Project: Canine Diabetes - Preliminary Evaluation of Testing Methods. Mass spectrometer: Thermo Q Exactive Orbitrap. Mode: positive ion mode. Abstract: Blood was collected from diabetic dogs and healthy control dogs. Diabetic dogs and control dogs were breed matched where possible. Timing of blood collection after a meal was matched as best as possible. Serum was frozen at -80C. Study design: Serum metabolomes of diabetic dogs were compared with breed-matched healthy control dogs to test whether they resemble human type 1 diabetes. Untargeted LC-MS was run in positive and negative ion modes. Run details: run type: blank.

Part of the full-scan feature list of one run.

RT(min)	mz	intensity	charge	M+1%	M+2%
13.44	91.0053	1.2e5	-	-	-
13.44	169.1583	7.2e4	-	-	-
13.45	77.9985	1.2e5	-	-	-
13.45	247.2259	9.0e4	-	-	-
13.45	269.2082	1.4e5	-	-	-
13.45	92.0062	9.8e4	-	-	-
13.45	394.3281	1.1e5	1	36	-
13.45	88.5088	1.1e5	-	-	-
13.46	372.3461	7.8e4	-	-	-
13.46	127.1115	6.7e4	-	-	-
13.46	70.0124	1.8e5	-	-	-
13.47	70.9910	1.6e5	-	-	-
13.47	125.5294	1.9e5	-	-	-
13.48	90.0085	1.0e5	-	-	-
13.48	111.0537	1.5e5	-	-	-
13.48	211.1687	1.2e5	-	-	-
13.49	137.0372	1.1e5	-	-	-
13.49	355.2236	1.1e5	-	-	-
13.49	196.9933	8.8e4	-	-	-
13.49	335.2779	4.6e5	1	22	-
13.49	110.8971	9.9e4	-	-	-
13.50	111.1419	8.9e4	-	-	-
13.50	249.1839	1.1e5	-	-	-
13.50	92.0059	8.3e4	-	-	-
13.51	84.0576	8.7e4	-	-	-
13.51	408.7465	7.4e4	1	24	-
13.52	88.5088	1.2e5	-	-	-
13.52	92.0063	9.1e4	-	-	-
13.52	172.9902	7.1e4	-	-	-
13.52	282.9094	1.4e5	-	-	-
13.54	149.0230	4.6e5	1	8	-
13.54	167.0334	3.7e5	1	12	-
13.54	282.2783	1.8e5	1	21	-
13.54	197.1895	7.8e4	-	-	-
13.54	322.2713	1.1e5	-	-	-
13.54	176.9525	6.8e4	-	-	-
13.55	300.2888	1.1e5	-	-	-
13.55	225.1479	1.4e5	-	-	-
13.55	336.3099	9.3e4	-	-	-
13.56	110.9892	2.6e5	-	-	-
13.56	70.9909	1.8e5	-	-	-
13.56	102.0548	7.0e4	-	-	-
13.56	156.9903	4.0e5	-	-	-
13.56	92.5031	3.0e5	-	-	-
13.56	337.1035	2.8e5	1	18	-
13.56	149.0594	1.4e5	-	-	-
13.57	229.1428	1.0e5	-	-	-
13.57	366.3209	7.6e4	-	-	-
13.57	91.0084	3.1e5	-	-	-
13.58	92.0060	1.2e5	-	-	-
13.58	84.0575	1.1e5	-	-	-
13.58	181.1582	1.2e5	-	-	-
13.58	224.0110	8.1e4	-	-	-
13.59	499.3132	9.9e4	-	-	-
13.59	430.2921	1.8e5	1	22	-
13.59	248.6011	1.5e5	-	-	-
13.59	269.1145	1.4e5	2	26	-
13.59	239.6149	9.9e4	-	-	-
13.59	819.4729	6.9e4	1	47	-
13.60	457.3025	1.4e5	1	25	-
13.60	111.9866	9.8e4	-	-	-
13.60	260.1284	6.5e4	-	-	-
13.61	271.2261	8.8e4	-	-	-
13.61	93.5030	8.4e4	-	-	-
13.61	92.5031	2.5e5	-	-	-
13.61	102.0658	8.6e4	-	-	-
13.62	92.0063	1.2e5	-	-	-
13.62	111.0543	9.9e4	-	-	-
13.63	92.0064	1.1e5	-	-	-
13.63	322.2943	9.8e4	-	-	-
13.63	247.2260	3.7e5	1	16	-
13.63	269.2080	3.4e5	1	19	-
13.63	418.2486	6.6e4	-	-	-
13.64	264.2526	8.2e4	-	-	-
13.64	110.8963	7.6e4	-	-	-
13.64	184.4850	1.5e5	-	-	-
13.64	111.1422	1.1e5	-	-	-
13.65	149.9878	1.1e5	-	-	-
13.65	108.0227	2.0e5	-	-	-
13.65	88.5088	1.1e5	-	-	-
13.65	110.8989	6.6e4	-	-	-
13.65	167.9982	2.2e5	-	-	-
13.65	70.9910	1.7e5	-	-	-
13.65	158.9857	1.6e5	-	-	-
13.65	110.0503	6.8e4	-	-	-
13.66	423.7686	1.7e5	-	-	-
13.66	394.3282	7.2e4	-	-	-
13.67	153.1271	6.8e4	-	-	-
13.67	240.2313	1.4e5	-	-	-
13.68	70.0124	1.3e5	-	-	-
13.68	322.2711	1.2e5	-	-	-
13.68	70.9910	1.9e5	-	-	-
13.68	119.0254	1.7e5	-	-	-
13.68	282.2782	1.5e5	1	25	-
13.68	196.4933	1.2e5	-	-	-
13.68	92.0062	1.1e5	-	-	-
13.68	300.2888	8.1e4	-	-	-
13.69	130.0347	9.3e4	-	-	-
13.69	251.1272	6.9e4	-	-	-
13.69	130.5330	1.7e5	-	-	-
13.70	178.9903	8.6e4	-	-	-
13.70	91.0081	3.1e5	-	-	-
13.70	406.7475	1.4e5	-	-	-
13.70	77.9985	1.1e5	-	-	-
13.71	70.9910	1.7e5	-	-	-
13.71	98.9608	7.9e4	-	-	-
13.71	102.0064	6.5e4	-	-	-
13.72	110.9893	2.6e5	-	-	-
13.72	271.2261	7.8e4	-	-	-
13.72	102.0548	7.9e4	-	-	-
13.72	108.0557	7.1e4	-	-	-
13.72	397.2914	6.9e4	-	-	-
13.72	419.2503	6.7e4	-	-	-
13.73	211.2051	1.1e5	-	-	-
13.73	258.2784	7.6e4	-	-	-
13.73	102.0094	7.2e4	-	-	-
13.73	92.0037	6.6e4	-	-	-
13.74	111.1424	7.3e4	-	-	-
13.74	110.8974	6.7e4	-	-	-
13.74	181.9878	3.9e5	-	-	-
13.75	91.0274	1.4e5	-	-	-
13.75	92.0063	1.1e5	-	-	-
13.75	432.2588	6.6e4	-	-	-
13.75	70.9909	2.2e5	-	-	-
13.76	322.2943	8.2e4	-	-	-
13.76	255.2311	8.1e4	-	-	-
13.76	256.2627	9.6e4	-	-	-
13.77	99.0137	1.7e5	-	-	-
13.77	316.3200	1.6e5	1	23	-
13.78	347.1242	1.2e5	-	-	-
13.78	92.0058	8.9e4	-	-	-
13.78	251.0694	1.8e5	1	28	-
13.78	279.1008	4.9e5	1	18	-
13.78	267.1948	7.7e4	-	-	-
13.79	325.1422	1.2e5	-	-	-
13.79	207.5009	1.0e5	-	-	-
13.79	92.0062	1.0e5	-	-	-
13.80	91.0055	1.3e5	-	-	-
13.80	70.9910	1.7e5	-	-	-
13.80	88.5088	1.1e5	-	-	-
13.81	91.0274	1.1e5	-	-	-
13.81	111.1421	9.7e4	-	-	-
13.81	131.0222	1.6e5	-	-	-
13.83	271.2262	8.1e4	-	-	-
13.83	219.1739	7.5e4	-	-	-
13.83	91.0082	3.1e5	-	-	-
13.83	70.9910	1.5e5	-	-	-
13.83	91.0274	1.2e5	-	-	-
13.84	92.5031	2.7e5	-	-	-
13.84	92.0064	1.1e5	-	-	-
13.86	111.0538	1.2e5	-	-	-
13.86	111.1421	6.9e4	-	-	-
13.86	70.9910	1.7e5	-	-	-
13.87	90.0084	9.8e4	-	-	-
13.87	91.0083	3.5e5	-	-	-
13.87	88.5089	1.0e5	-	-	-
13.88	92.0057	9.4e4	-	-	-
13.88	423.2729	7.5e4	-	-	-
13.88	405.2620	2.1e5	1	23	-
13.88	234.5457	7.6e4	-	-	-
13.88	149.0229	7.0e4	-	-	-
13.88	445.2548	2.5e5	1	31	-
13.89	389.1106	4.0e5	1	33	23
13.89	371.1002	1.1e5	-	-	-
13.90	411.0926	2.4e5	1	41	27
13.90	92.0062	1.2e5	-	-	-
13.90	406.1371	9.9e4	-	-	-
13.90	223.0629	6.6e4	-	-	-
13.90	82.0221	1.2e5	-	-	-
13.90	297.0816	8.3e4	-	-	-
13.91	111.9871	1.1e5	-	-	-
13.91	101.0115	7.7e4	-	-	-
13.91	91.0274	1.1e5	-	-	-
13.92	88.5088	1.2e5	-	-	-
13.93	110.9888	2.7e5	-	-	-
13.93	111.0537	1.8e5	-	-	-
13.93	92.5031	2.8e5	-	-	-
13.93	272.2576	9.2e4	-	-	-
13.94	93.5030	1.1e5	-	-	-
13.94	102.0658	1.1e5	-	-	-
13.94	322.2942	1.3e5	1	14	-
13.94	305.2676	9.8e4	-	-	-
13.94	91.0082	3.0e5	-	-	-
13.95	70.9910	1.8e5	-	-	-
13.95	327.2495	1.3e5	-	-	-
13.95	82.0220	9.8e4	-	-	-
13.95	91.0081	2.8e5	-	-	-
13.95	420.7511	1.2e5	-	-	-
13.95	88.5088	1.0e5	-	-	-
13.96	70.0124	1.1e5	-	-	-
13.96	237.1844	6.8e4	-	-	-
13.96	255.2310	9.7e4	-	-	-
13.96	702.2124	8.8e4	1	67	-
13.97	454.3730	7.3e4	-	-	-
13.97	91.0083	3.2e5	-	-	-
13.97	88.5087	7.9e4	-	-	-
13.98	225.2206	1.1e5	-	-	-
13.98	108.0557	7.5e4	-	-	-
13.98	399.2634	6.9e4	-	-	-
13.99	325.1423	1.2e5	-	-	-
